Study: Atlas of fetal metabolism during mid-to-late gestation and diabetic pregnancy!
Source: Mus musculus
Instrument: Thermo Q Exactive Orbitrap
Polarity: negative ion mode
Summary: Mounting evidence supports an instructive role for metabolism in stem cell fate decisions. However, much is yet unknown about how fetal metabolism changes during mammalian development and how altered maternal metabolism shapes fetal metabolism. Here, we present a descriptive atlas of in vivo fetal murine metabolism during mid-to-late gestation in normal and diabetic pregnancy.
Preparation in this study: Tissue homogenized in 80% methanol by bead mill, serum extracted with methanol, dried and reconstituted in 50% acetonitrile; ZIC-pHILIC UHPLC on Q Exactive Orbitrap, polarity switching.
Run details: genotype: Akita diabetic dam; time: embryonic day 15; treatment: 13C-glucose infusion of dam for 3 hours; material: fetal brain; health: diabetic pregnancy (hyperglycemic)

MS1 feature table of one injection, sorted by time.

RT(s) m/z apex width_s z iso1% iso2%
360 114.0685 1.1e5 16 - - -
360 252.0646 1.0e5 28 - - -
360 354.0814 9.4e4 19 1 17 -
360 242.0397 7.9e4 22 - - -
360 229.0467 7.7e4 22 - - -
360 118.0677 7.2e4 25 - - -
360 405.1024 6.3e4 16 - - -
360 114.0219 6.0e4 22 - - -
360 166.0163 5.8e4 22 - - -
360 333.9934 5.3e4 19 - - -
360 399.0946 4.7e4 16 - - -
360 594.2075 4.4e4 16 - - -
360 238.0060 4.1e4 19 - - -
360 277.0850 3.9e4 22 - - -
360 218.0210 3.7e4 19 - - -
360 361.1387 3.5e4 13 - - -
360 163.0384 3.1e4 19 - - -
360 114.0181 3.1e4 63 - - -
360 315.9829 3.1e4 13 - - -
360 339.0923 2.8e4 12 - - -
360 392.0577 2.6e4 13 - - -
360 223.0711 2.4e4 22 - - -
360 166.0210 2.2e4 133 - - -
360 370.0672 2.2e4 16 - - -
360 332.1337 1.9e4 13 - - -
360 281.0503 1.7e4 12 - - -
363 295.0827 2.6e5 22 1 16 -
363 239.0023 1.7e5 19 - - -
363 211.0379 1.4e5 25 - - -
363 308.9937 1.3e5 19 - - -
363 135.0458 1.1e5 37 - - -
363 132.0285 1.1e5 28 - - -
363 134.9862 6.9e4 19 - - -
363 294.0866 6.6e4 22 - - -
363 167.0115 6.3e4 22 - - -
363 282.0831 3.7e4 25 - - -
363 152.5329 3.6e4 22 - - -
363 290.0868 3.6e4 19 - - -
363 333.0106 3.1e4 16 - - -
363 114.0596 2.9e4 25 - - -
363 369.0966 2.9e4 19 - - -
363 196.0726 2.5e4 13 - - -
363 299.0965 2.5e4 16 - - -
363 156.0763 2.2e4 19 - - -
363 162.0391 2.2e4 41 - - -
363 190.0704 1.9e4 16 - - -
363 95.0035 1.9e4 28 - - -
363 254.0701 1.7e4 28 - - -
363 324.0557 1.6e4 16 - - -
366 159.0758 9.8e4 25 - - -
366 114.0670 9.1e4 28 - - -
366 144.0649 3.0e4 63 - - -
366 378.1022 2.8e4 22 - - -
366 338.0016 2.7e4 13 - - -
366 105.0540 2.5e4 136 - - -
366 175.0595 2.4e4 63 - - -
366 160.0235 2.2e4 126 - - -
366 356.1181 2.2e4 22 - - -
369 164.0370 2.3e5 19 - - -
369 341.1700 2.0e5 19 1 18 -
369 328.0586 1.5e5 31 1 30 30
369 182.9347 1.1e5 25 - - -
369 182.9876 9.9e4 28 - - -
369 363.1520 6.4e4 16 - - -
369 331.0688 5.9e4 25 - - -
369 182.9952 5.9e4 41 - - -
369 141.0652 5.0e4 28 - - -
369 356.0638 4.9e4 19 - - -
369 184.9675 4.7e4 25 - - -
369 220.0812 4.6e4 63 - - -
369 238.0490 3.5e4 28 - - -
369 339.1905 3.5e4 16 - - -
369 342.1178 3.1e4 19 - - -
369 159.0394 2.7e4 16 - - -
369 552.2568 2.5e4 13 - - -
369 86.0231 2.1e4 66 - - -
369 338.0534 2.0e4 12 - - -
369 137.9849 2.0e4 19 - - -
369 175.0232 1.6e4 41 - - -
372 245.1129 1.1e5 25 - - -
372 362.1009 7.6e4 19 - - -
372 120.0649 6.1e4 22 - - -
372 175.0709 5.6e4 25 - - -
372 236.0761 5.1e4 25 - - -
372 290.0600 4.8e4 22 - - -
372 361.1238 4.0e4 37 - - -
372 291.0644 3.7e4 44 - - -
372 502.2745 3.5e4 12 - - -
372 193.0338 3.4e4 22 - - -
372 264.0886 2.8e4 12 - - -
372 154.0605 1.8e4 60 - - -
372 160.9477 1.6e4 25 - - -
376 383.1122 2.6e5 19 1 17 -
376 103.0020 2.0e5 25 - - -
376 309.0449 1.6e5 28 1 16 -
376 158.1169 1.5e5 22 - - -
376 365.1183 1.2e5 19 - - -
376 141.0152 1.2e5 22 - - -
376 347.1080 9.2e4 12 - - -
376 327.1578 8.0e4 22 - - -
376 185.0052 7.9e4 22 - - -
376 203.1023 7.8e4 22 - - -
376 135.0697 7.2e4 28 - - -
376 355.0503 6.0e4 25 - - -
376 225.0366 5.3e4 15 - - -
376 216.0861 3.7e4 44 - - -
376 347.0567 3.6e4 15 - - -
376 204.0864 3.3e4 22 - - -
376 206.1017 3.3e4 31 - - -
376 287.0674 2.7e4 12 - - -
376 381.2223 2.6e4 12 - - -
376 161.0552 2.5e4 15 - - -
376 193.0703 2.4e4 15 - - -
376 164.9534 2.1e4 72 - - -
376 287.0635 1.9e4 12 - - -
376 201.1229 1.9e4 12 - - -
379 220.1176 2.5e5 22 1 10 -
379 73.0279 1.5e5 25 - - -
379 262.1285 1.2e5 15 - - -
379 99.0435 1.1e5 25 - - -
379 135.0335 9.0e4 37 - - -
379 160.0962 8.4e4 22 - - -
379 326.0712 8.3e4 31 - - -
379 134.9875 6.7e4 22 - - -
379 383.2015 5.9e4 15 - - -
379 135.0325 5.6e4 37 - - -
379 178.1070 4.4e4 22 - - -
379 195.0734 3.5e4 15 - - -
379 135.0351 3.3e4 31 - - -
379 154.0162 2.8e4 12 - - -
379 224.9977 2.6e4 15 - - -
379 158.0443 2.4e4 12 - - -
379 304.1002 1.9e4 12 - - -
382 174.0391 2.4e5 40 - - -
382 315.0916 2.2e5 16 1 24 20
382 279.0515 1.4e5 19 - - -
382 182.9549 8.2e4 94 - - -
382 345.1021 7.6e4 19 - - -
382 325.0396 6.3e4 38 - - -
382 437.0681 6.3e4 19 - - -
382 335.0486 6.3e4 16 - - -
382 90.9697 5.2e4 186 - - -
382 321.1118 5.1e4 16 - - -
382 318.1017 4.3e4 12 - - -
382 267.0240 4.3e4 16 - - -
382 278.0551 3.7e4 19 - - -
382 406.1464 3.0e4 12 - - -
382 296.1335 2.8e4 16 - - -
382 157.0101 2.8e4 19 - - -
382 94.9690 2.6e4 79 - - -
382 284.1239 2.0e4 25 - - -
382 94.9758 1.5e4 56 - - -
382 352.1233 1.4e4 15 - - -
385 323.0774 2.0e5 19 1 24 22
385 303.0569 1.9e5 16 - - -
385 140.9175 8.1e4 19 - - -
385 322.0808 5.0e4 16 - - -
385 329.0976 4.9e4 16 - - -
385 197.0206 4.7e4 22 - - -
385 326.0873 4.0e4 16 - - -
385 353.0880 3.4e4 19 - - -
385 413.0696 3.1e4 12 - - -
385 185.0747 2.6e4 19 - - -
385 214.0097 2.3e4 12 - - -
385 253.0915 2.1e4 16 - - -
385 157.0602 1.8e4 25 - - -
385 455.0780 1.7e4 12 - - -
385 182.0646 1.6e4 12 - - -
388 80.9152 1.9e5 28 - - -
388 307.0656 1.5e5 25 - - -
388 146.0805 1.2e5 19 - - -
388 359.0464 1.1e5 22 - - -
388 142.9155 8.4e4 19 - - -
388 252.9342 7.2e4 25 - - -
388 254.9319 6.7e4 25 - - -
388 266.9991 4.7e4 16 - - -
388 377.0569 4.2e4 19 - - -
388 298.0221 3.8e4 25 - - -
388 184.9873 3.2e4 72 - - -
388 252.0534 2.9e4 16 - - -
388 178.0705 2.8e4 44 - - -
388 367.1032 2.7e4 13 - - -
391 218.0415 2.5e5 37 - - -
391 258.9811 1.9e5 19 1 24 91
391 78.9172 1.7e5 31 - - -
391 205.0362 1.5e5 22 - - -
391 411.0805 1.0e5 22 - - -
391 198.0700 1.0e5 16 - - -
391 220.0386 8.7e4 34 - - -
391 255.8209 6.8e4 13 - - -
391 257.8178 6.7e4 13 - - -
391 254.8808 6.5e4 22 - - -
391 272.0532 6.2e4 22 - - -
391 269.9607 6.0e4 25 - - -
391 282.1180 5.3e4 31 - - -
391 271.9587 5.3e4 25 - - -
391 265.0012 4.9e4 22 - - -
391 303.0004 4.1e4 13 - - -
391 211.0820 3.8e4 25 - - -
391 263.9891 3.7e4 16 - - -
391 192.9868 3.6e4 13 - - -
391 261.9906 3.5e4 16 - - -
391 180.0582 3.4e4 25 - - -
391 333.0672 3.3e4 16 - - -
391 221.0422 3.2e4 13 - - -
391 262.9857 3.0e4 13 - - -
391 222.0453 2.9e4 13 - - -
391 274.0502 2.4e4 13 - - -
391 246.0972 2.2e4 13 - - -
394 217.0382 2.2e5 41 - - -
394 162.8374 2.1e5 13 - - -
394 160.8403 2.0e5 13 - - -
394 134.8929 1.5e5 22 - - -
394 357.0658 6.9e4 41 - - -
394 201.8004 6.6e4 13 - - -
394 252.8827 6.5e4 22 - - -
394 132.8662 5.5e4 37 - - -
394 136.8899 5.5e4 22 - - -
394 330.9174 5.1e4 13 - - -
394 239.1136 4.7e4 16 - - -
394 312.9068 4.3e4 13 - - -
394 218.9395 2.9e4 13 - - -
394 224.0113 2.7e4 16 - - -
394 270.9271 2.4e4 13 - - -
394 74.9603 2.3e4 16 - - -
394 361.0053 2.1e4 19 - - -
398 92.9264 1.1e5 22 - - -
398 227.0313 8.6e4 31 - - -
398 94.9234 8.5e4 19 - - -
398 327.0851 5.5e4 40 - - -
398 196.0633 5.1e4 25 - - -
398 165.0325 3.8e4 19 - - -
398 180.9895 3.4e4 13 - - -
398 306.0114 3.2e4 16 - - -
398 134.8633 2.9e4 19 - - -
398 170.8318 2.4e4 13 - - -
401 262.9947 1.7e5 19 1 20 -
401 325.0930 1.4e5 19 - - -
401 472.1287 8.5e4 19 - - -
401 182.8980 6.4e4 47 - - -
401 227.0068 6.4e4 22 - - -
401 183.0300 5.7e4 34 - - -
401 289.0688 5.7e4 16 - - -
401 133.0592 5.5e4 13 - - -
401 372.9688 5.4e4 22 - - -
401 338.0608 5.1e4 13 - - -
401 96.9571 4.8e4 16 - - -
401 355.1034 4.4e4 25 - - -
401 324.0965 4.3e4 13 - - -
401 331.1132 3.8e4 13 - - -
401 364.9830 3.4e4 19 - - -
401 139.9828 3.0e4 16 - - -
404 290.0872 2.3e5 22 - - -
404 286.0687 2.0e5 19 - - -
404 260.9966 1.8e5 16 - - -
404 348.0854 1.7e5 19 - - -
404 326.0632 1.6e5 15 - - -
404 185.0108 1.6e5 22 - - -
404 254.1054 1.6e5 16 - - -
404 160.0598 1.5e5 19 - - -
404 294.9919 1.5e5 28 - - -
404 305.0435 1.5e5 31 - - -
404 259.1221 1.2e5 19 - - -
404 255.1088 1.2e5 19 - - -
404 289.0786 1.2e5 16 - - -
404 292.0889 1.1e5 16 - - -
404 285.1192 1.0e5 19 - - -
404 381.0827 9.9e4 22 - - -
404 285.0441 8.9e4 19 - - -
404 287.0719 8.9e4 16 - - -
404 226.9557 7.8e4 28 - - -
404 269.0145 7.3e4 16 - - -
404 369.1188 6.9e4 28 - - -
404 288.0749 6.8e4 16 - - -
404 162.0665 6.6e4 16 - - -
404 418.1101 6.5e4 15 - - -
404 214.9952 6.4e4 34 - - -
404 316.0787 6.3e4 16 - - -
404 288.0661 6.3e4 16 - - -
404 132.0560 6.1e4 19 - - -
404 267.0169 6.0e4 13 - - -
404 442.1203 5.4e4 28 - - -
404 304.0144 5.1e4 19 - - -
404 362.0255 5.0e4 13 - - -
404 132.0649 4.7e4 25 - - -
404 217.0815 4.5e4 15 - - -
404 478.1481 4.4e4 16 - - -
404 246.0186 4.3e4 19 - - -
404 378.0953 3.7e4 25 - - -
404 379.0136 2.9e4 13 - - -
407 210.9301 2.6e5 22 - - -
407 371.1346 2.3e5 15 1 35 29
407 118.0346 2.2e5 12 - - -
407 248.0526 2.1e5 31 - - -
407 170.9952 1.9e5 28 - - -
407 144.0047 1.9e5 25 - - -
407 184.0802 1.7e5 18 1 20 -
407 377.1546 1.6e5 15 - - -
407 178.0050 1.4e5 15 - - -
407 381.0294 1.4e5 37 - - -
407 118.0534 1.4e5 18 - - -
407 222.0639 1.2e5 15 - - -
407 244.0216 1.2e5 22 - - -
407 247.0490 1.2e5 15 - - -
407 314.1346 1.2e5 15 - - -
407 311.1072 1.2e5 18 - - -
407 131.0445 9.9e4 18 - - -
407 286.9107 9.4e4 22 - - -
407 245.0938 9.2e4 12 - - -
407 344.0729 8.6e4 15 - - -
407 363.0206 7.7e4 19 - - -
407 373.0971 7.0e4 18 - - -
407 300.0006 6.9e4 12 - - -
407 192.0498 6.9e4 12 - - -
407 307.1185 6.5e4 12 - - -
407 318.0109 6.2e4 12 - - -
407 374.1445 6.0e4 18 - - -
407 209.9326 6.0e4 22 - - -
407 118.0439 5.5e4 15 - - -
407 244.0662 5.4e4 12 - - -
407 214.0474 5.3e4 15 - - -
407 248.0430 5.1e4 12 - - -
407 171.0759 4.2e4 22 - - -
407 290.1253 4.1e4 12 - - -
407 72.9915 3.6e4 19 - - -
407 223.0576 3.3e4 12 - - -
407 293.9959 3.3e4 22 - - -
407 229.0291 2.7e4 25 - - -
407 382.0608 2.6e4 22 - - -
410 72.0075 2.6e5 22 - - -
410 74.0232 2.3e5 18 - - -
410 306.1487 2.3e5 15 - - -
410 384.1178 2.2e5 18 - - -
410 201.0696 2.2e5 21 - - -
410 377.1284 2.0e5 12 - - -
410 198.0597 2.0e5 18 - - -
410 292.0150 1.8e5 15 - - -
410 193.0118 1.8e5 15 - - -
410 195.1209 1.7e5 24 - - -
410 377.0000 1.5e5 15 - - -
410 247.0392 1.5e5 18 - - -
410 321.0968 1.2e5 18 - - -
410 395.0103 1.0e5 12 - - -
410 388.1239 9.8e4 18 - - -
410 276.0936 9.6e4 12 - - -
410 158.0417 9.3e4 15 - - -
410 195.0089 9.0e4 12 - - -
410 405.0868 8.6e4 15 - - -
410 245.0057 8.4e4 31 - - -
410 274.1760 7.6e4 22 - - -
410 328.1231 7.6e4 12 - - -
410 303.1385 7.0e4 12 - - -
410 209.0651 6.9e4 28 - - -
410 119.0463 6.5e4 18 - - -
410 186.0868 6.4e4 22 - - -
410 344.1083 6.1e4 15 - - -
410 200.0664 5.1e4 18 - - -
410 229.0818 4.8e4 18 - - -
410 390.1391 4.6e4 12 - - -
410 319.0020 4.5e4 12 - - -
410 187.0708 3.9e4 22 - - -
410 369.0828 3.2e4 25 - - -
410 216.0498 3.1e4 12 - - -
410 313.0027 2.6e4 22 - - -
410 185.0264 2.4e4 72 - - -
413 115.0020 2.5e5 31 - - -
413 381.0705 2.5e5 21 1 16 -
413 118.0628 2.4e5 18 - - -
413 118.0149 1.9e5 18 - - -
413 265.1110 1.9e5 15 - - -
413 270.1278 1.7e5 18 - - -
413 309.0926 1.5e5 18 - - -
413 300.0842 1.4e5 12 - - -
413 118.0542 1.4e5 15 - - -
413 266.1144 1.3e5 15 - - -
413 256.0484 1.2e5 31 - - -
413 431.1019 1.1e5 18 - - -
413 218.0322 1.0e5 34 - - -
413 177.0388 9.7e4 24 - - -
413 398.0967 9.7e4 12 - - -
413 267.1176 8.8e4 15 - - -
413 219.0353 8.5e4 40 - - -
413 366.1188 7.6e4 15 - - -
413 144.0649 7.2e4 21 - - -
413 449.1124 6.6e4 12 - - -
413 134.0440 6.5e4 18 - - -
413 199.0630 6.0e4 12 - - -
413 341.0707 5.6e4 21 - - -
413 386.0917 5.4e4 12 - - -
413 118.0668 5.3e4 18 - - -
413 395.0614 5.1e4 12 - - -
413 88.0024 4.3e4 80 - - -
413 368.1229 3.3e4 18 - - -
416 195.0784 2.6e5 21 - - -
416 304.1330 2.6e5 15 - - -
416 223.0486 1.8e5 18 - - -
416 314.0173 1.8e5 27 - - -
416 443.1192 1.7e5 18 - - -
416 521.0305 1.7e5 18 - - -
416 297.9712 1.4e5 12 - - -
